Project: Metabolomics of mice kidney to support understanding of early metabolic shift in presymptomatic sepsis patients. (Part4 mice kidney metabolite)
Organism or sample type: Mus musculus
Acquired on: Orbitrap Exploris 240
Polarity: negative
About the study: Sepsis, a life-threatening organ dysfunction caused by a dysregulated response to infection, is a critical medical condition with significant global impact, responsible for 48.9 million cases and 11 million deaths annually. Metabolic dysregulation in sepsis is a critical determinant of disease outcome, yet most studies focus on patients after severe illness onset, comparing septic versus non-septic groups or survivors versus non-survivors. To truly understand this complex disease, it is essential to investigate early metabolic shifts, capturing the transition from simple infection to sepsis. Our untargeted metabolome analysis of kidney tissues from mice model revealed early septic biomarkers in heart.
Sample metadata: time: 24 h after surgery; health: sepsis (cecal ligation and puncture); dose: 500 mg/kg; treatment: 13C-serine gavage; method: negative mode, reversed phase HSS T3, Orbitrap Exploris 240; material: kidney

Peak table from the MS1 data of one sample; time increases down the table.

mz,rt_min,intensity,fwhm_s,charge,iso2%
166.018,1.60,7.1e5,3,1,5
136.863,1.60,1.3e5,9,-,-
115.004,1.61,6.3e5,3,1,-
221.902,1.62,2.9e5,3,-,-
257.879,1.62,1.9e5,3,-,-
215.937,1.62,1.1e5,3,-,-
259.876,1.62,1.1e5,3,-,-
177.913,1.62,9.9e4,4,-,-
207.051,1.63,1.3e5,4,-,-
339.838,1.63,1.1e5,10,-,-
160.842,1.64,4.2e5,8,-,-
162.839,1.64,4.1e5,8,1,-
116.929,1.67,1.9e5,4,-,-
255.822,1.67,1.6e5,12,-,-
257.915,1.67,1.1e5,6,-,-
134.865,1.68,3.3e5,9,-,-
319.934,1.68,9.1e4,5,-,-
317.937,1.69,1.3e5,5,-,-
219.845,1.70,2.2e5,12,-,-
257.819,1.70,1.5e5,12,-,-
207.837,1.72,4.9e5,9,-,-
205.840,1.72,4.8e5,9,-,-
100.934,1.72,3.2e5,4,-,-
197.808,1.72,2.3e5,10,-,-
116.929,1.72,2.3e5,14,-,-
129.936,1.72,2.0e5,4,-,-
161.850,1.72,1.8e5,10,-,-
163.847,1.72,1.8e5,10,-,-
195.811,1.72,1.8e5,10,-,-
209.834,1.72,1.7e5,9,-,-
219.863,1.72,1.2e5,10,-,-
199.805,1.72,1.0e5,10,-,-
173.926,1.72,9.7e4,4,-,-
144.923,1.72,9.6e4,4,-,-
270.911,1.73,2.7e5,3,-,-
272.908,1.73,1.6e5,3,-,-
146.046,1.73,1.6e5,4,-,-
460.205,1.73,1.2e5,4,1,-
280.939,1.73,1.2e5,4,-,-
187.874,1.73,1.1e5,10,-,-
129.867,1.73,1.0e5,10,-,-
221.842,1.75,1.4e5,12,-,-
199.899,1.75,1.2e5,10,-,-
201.136,1.77,6.9e5,4,1,-
132.868,1.77,4.6e5,6,-,-
134.865,1.77,4.2e5,6,-,-
155.874,1.77,2.4e5,5,-,-
229.874,1.77,2.0e5,10,-,-
136.863,1.77,1.5e5,5,-,-
157.872,1.77,1.5e5,5,-,-
170.871,1.77,1.4e5,21,-,-
136.910,1.77,1.1e5,21,-,-
180.900,1.77,1.1e5,12,-,-
198.936,1.78,3.8e5,56,-,-
197.902,1.78,3.2e5,10,-,-
123.902,1.78,1.2e5,15,-,-
153.913,1.78,1.0e5,8,-,-
207.931,1.79,5.4e5,11,-,-
163.941,1.79,1.5e5,10,-,-
101.941,1.79,1.2e5,26,-,-
239.903,1.79,1.1e5,11,-,-
179.936,1.79,1.1e5,11,-,-
223.902,1.79,9.5e4,10,-,-
134.988,1.79,8.9e4,12,-,-
230.115,1.80,5.9e5,4,1,-
336.859,1.80,9.8e4,6,-,-
254.982,1.81,4.2e5,3,1,-
143.935,1.81,9.1e4,25,-,-
227.115,1.82,2.1e5,3,-,-
270.010,1.83,7.0e5,3,1,6
251.973,1.83,6.0e5,3,1,32
520.220,1.83,6.0e5,2,-,-
349.120,1.83,5.2e5,3,1,-
419.933,1.83,4.9e5,4,1,4
330.072,1.83,4.1e5,3,1,-
303.005,1.83,3.2e5,3,-,-
133.014,1.83,2.9e5,3,-,-
517.134,1.83,2.7e5,3,1,-
491.006,1.83,2.7e5,3,1,-
420.193,1.83,2.6e5,3,-,-
241.944,1.83,2.6e5,4,-,-
341.083,1.83,2.1e5,2,1,-
251.115,1.83,1.9e5,3,-,-
323.048,1.83,1.8e5,3,1,36
232.931,1.83,1.8e5,10,1,-
243.941,1.83,1.7e5,4,-,-
188.941,1.83,1.6e5,10,1,-
116.072,1.83,1.5e5,4,-,-
278.049,1.83,1.4e5,3,-,-
205.968,1.83,1.4e5,3,-,-
401.146,1.83,1.4e5,3,-,-
335.076,1.83,1.4e5,3,-,-
439.118,1.83,1.3e5,3,-,-
447.152,1.83,1.1e5,3,-,-
218.013,1.83,1.1e5,3,-,-
234.007,1.83,1.0e5,3,-,-
89.941,1.83,9.8e4,3,-,-
229.937,1.83,9.8e4,10,-,-
304.115,1.83,9.7e4,3,-,-
374.079,1.83,9.1e4,2,-,-
185.947,1.83,9.1e4,10,-,-
725.013,1.83,8.8e4,3,-,-
157.931,1.83,8.7e4,5,-,-
89.024,1.85,5.2e5,5,-,-
286.062,1.85,2.0e5,3,1,-
324.036,1.85,1.6e5,3,-,-
359.151,1.85,1.6e5,3,-,-
198.994,1.85,1.5e5,3,-,-
373.927,1.85,1.4e5,5,1,-
242.015,1.85,1.4e5,4,-,-
208.972,1.85,1.2e5,3,-,-
103.920,1.85,1.2e5,4,-,-
653.940,1.85,1.1e5,4,1,-
345.045,1.85,1.1e5,4,-,-
303.114,1.85,1.1e5,3,-,-
215.996,1.85,8.7e4,3,-,-
276.139,1.86,3.6e5,3,1,-
400.055,1.86,2.8e5,5,1,-
446.061,1.86,2.4e5,5,1,-
250.965,1.87,2.0e5,6,-,-
240.937,1.87,1.4e5,6,-,-
328.982,1.88,1.5e5,3,-,-
356.098,1.89,1.8e5,3,1,-
549.167,1.89,9.0e4,2,-,-
419.100,1.90,8.9e4,3,-,-
329.966,1.91,5.9e5,3,1,17
337.997,1.91,5.0e5,3,1,33
348.026,1.91,4.5e5,3,-,-
173.093,1.91,4.0e5,3,-,-
496.103,1.91,2.4e5,2,-,-
303.029,1.91,1.5e5,3,-,-
293.000,1.91,1.3e5,3,-,-
291.992,1.91,1.2e5,3,-,-
305.029,1.91,1.2e5,3,-,-
317.097,1.91,1.1e5,2,-,-
332.110,1.93,3.6e5,3,-,-
314.099,1.93,1.1e5,3,-,-
272.958,1.94,1.8e5,3,-,-
304.869,1.94,1.8e5,14,1,-
348.859,1.94,1.7e5,14,-,-
258.978,1.94,1.6e5,3,-,-
304.984,1.94,1.5e5,3,-,-
128.035,1.94,1.4e5,3,-,-
463.923,1.94,1.3e5,2,-,-
338.085,1.94,1.1e5,3,-,-
284.926,1.94,9.5e4,3,-,-
305.992,1.95,1.1e5,3,-,-
160.842,1.96,4.6e5,8,-,-
162.839,1.96,4.5e5,9,1,35
126.881,1.96,1.3e5,16,-,-
183.848,1.96,1.0e5,7,-,-
239.903,1.96,9.5e4,12,-,-
244.167,1.97,2.3e5,3,1,-
317.937,2.00,4.0e5,4,1,64
255.822,2.00,1.4e5,8,-,-
274.105,2.00,1.3e5,4,1,-
197.808,2.01,2.0e5,9,-,-
195.811,2.01,1.7e5,8,-,-
221.842,2.01,1.6e5,9,-,-
257.819,2.01,1.4e5,9,-,-
129.867,2.01,1.3e5,7,-,-
199.805,2.01,9.8e4,7,-,-
270.157,2.01,9.8e4,4,-,-
173.926,2.01,8.9e4,7,-,-
219.845,2.02,2.4e5,9,-,-
199.899,2.02,1.2e5,7,-,-
179.936,2.02,8.9e4,13,-,-
229.874,2.03,1.6e5,12,-,-
336.859,2.03,9.7e4,13,-,-
207.837,2.05,5.8e5,7,-,-
205.840,2.05,5.7e5,7,-,-
207.931,2.05,5.0e5,13,1,3
197.902,2.05,3.6e5,7,-,-
100.934,2.05,3.2e5,7,-,-
163.847,2.05,2.5e5,6,-,-
129.936,2.05,2.2e5,7,1,-
161.850,2.05,2.2e5,7,-,-
209.834,2.05,2.1e5,7,-,-
187.874,2.05,1.7e5,6,-,-
219.863,2.05,1.5e5,6,-,-
153.913,2.05,1.2e5,7,-,-
163.941,2.05,1.2e5,13,-,-
189.870,2.05,1.1e5,6,-,-
238.875,2.05,1.1e5,7,-,-
144.923,2.05,1.0e5,7,-,-
293.885,2.05,8.7e4,6,-,-
213.889,2.08,3.6e5,10,-,-
215.886,2.08,2.3e5,11,-,-
169.899,2.08,9.0e4,11,-,-
178.920,2.10,3.8e5,6,-,-
346.880,2.10,1.6e5,8,1,-
180.917,2.10,1.4e5,6,-,-
185.963,2.10,1.2e5,4,-,-
92.034,2.10,1.1e5,3,-,-
332.900,2.10,9.7e4,6,-,-
232.976,2.11,3.5e5,3,1,23
313.004,2.11,3.3e5,3,1,-
268.978,2.11,3.2e5,5,1,8
229.952,2.11,2.9e5,4,1,9
187.978,2.11,2.2e5,5,-,-
